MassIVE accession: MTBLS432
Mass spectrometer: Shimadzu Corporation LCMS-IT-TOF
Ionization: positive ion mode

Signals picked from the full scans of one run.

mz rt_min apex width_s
387.160 9.52 3.0e6 6
285.061 9.52 8.5e5 6
290.177 9.52 7.9e5 6
490.129 9.52 3.9e5 5
433.129 9.54 8.2e5 5
333.138 9.54 5.1e5 4
415.263 9.54 4.2e5 22
449.099 9.54 3.9e5 5
206.082 9.55 1.2e7 5
228.065 9.55 1.0e7 5
267.076 9.55 5.1e6 5
376.220 9.55 1.1e6 8
465.072 9.55 1.1e6 6
455.114 9.55 5.1e5 4
435.117 9.55 5.0e5 5
245.092 9.57 3.8e6 4
170.061 9.57 3.6e6 4
369.147 9.60 4.9e5 12
417.278 9.62 4.0e5 5
269.138 9.62 3.8e5 5
413.217 9.67 1.6e6 6
793.442 9.69 5.9e6 3
529.292 9.69 1.0e6 3
398.171 9.70 3.7e5 7
273.075 9.72 6.1e5 4
335.018 9.74 1.8e6 8
297.146 9.75 1.4e7 5
255.066 9.75 3.9e6 8
287.197 9.75 9.6e5 5
319.124 9.77 1.6e6 5
436.158 9.82 7.7e6 4
441.111 9.82 4.3e6 4
479.165 9.82 4.1e6 4
419.131 9.82 1.1e6 4
313.160 9.82 5.7e5 4
239.139 9.84 3.1e6 4
216.121 9.84 4.2e5 8
238.105 9.85 9.5e5 5
372.233 9.85 6.3e5 5
220.137 9.89 2.4e6 3
203.108 9.89 1.7e6 4
441.113 9.94 8.6e6 5
479.166 9.94 4.1e6 4
419.132 9.94 3.8e6 4
243.102 9.94 3.1e6 4
457.087 9.94 8.0e5 5
647.170 9.94 6.7e5 4
438.108 9.94 5.6e5 5
267.103 9.94 4.8e5 4
309.108 9.94 4.1e5 4
436.160 9.95 9.2e6 5
343.219 9.95 4.3e6 5
383.110 9.95 4.3e6 5
509.162 9.99 7.3e5 3
416.259 9.99 4.5e5 5
398.176 10.02 1.1e6 7
413.248 10.02 4.7e5 7
409.185 10.07 1.6e6 6
281.170 10.07 1.1e6 4
404.224 10.07 6.3e5 4
268.118 10.07 6.1e5 5
373.180 10.09 6.1e5 5
385.179 10.09 5.6e5 3
441.205 10.12 3.7e5 4
735.931 10.15 5.5e5 3
357.179 10.15 5.2e5 4
275.126 10.17 6.7e5 5
188.127 10.19 6.5e5 4
270.170 10.22 4.8e6 4
252.159 10.22 1.3e6 4
271.061 10.22 6.5e5 4
303.131 10.24 2.0e6 3
281.149 10.24 9.3e5 4
415.263 10.25 6.2e5 6
669.891 10.29 1.7e6 4
348.140 10.30 6.5e5 4
339.174 10.30 4.2e5 3
392.225 10.32 1.7e6 4
398.182 10.32 7.5e5 6
293.136 10.32 5.9e5 5
449.170 10.35 6.7e5 4
411.230 10.37 5.5e5 22
432.160 10.40 7.2e5 12
399.267 10.40 5.1e5 9
415.257 10.40 3.8e5 9
304.158 10.49 5.9e5 4
344.148 10.49 4.1e5 6
374.252 10.50 5.0e6 4
436.158 10.50 3.4e6 5
441.111 10.50 2.9e6 3
243.101 10.50 1.2e6 3
479.166 10.50 1.1e6 4
419.129 10.50 6.5e5 3
400.190 10.55 7.1e5 3
451.121 10.60 7.9e5 5
401.285 10.67 6.3e5 5
390.119 10.70 9.6e5 4
433.126 10.70 8.5e5 4
621.803 10.72 4.0e5 4
793.443 10.77 3.1e6 4
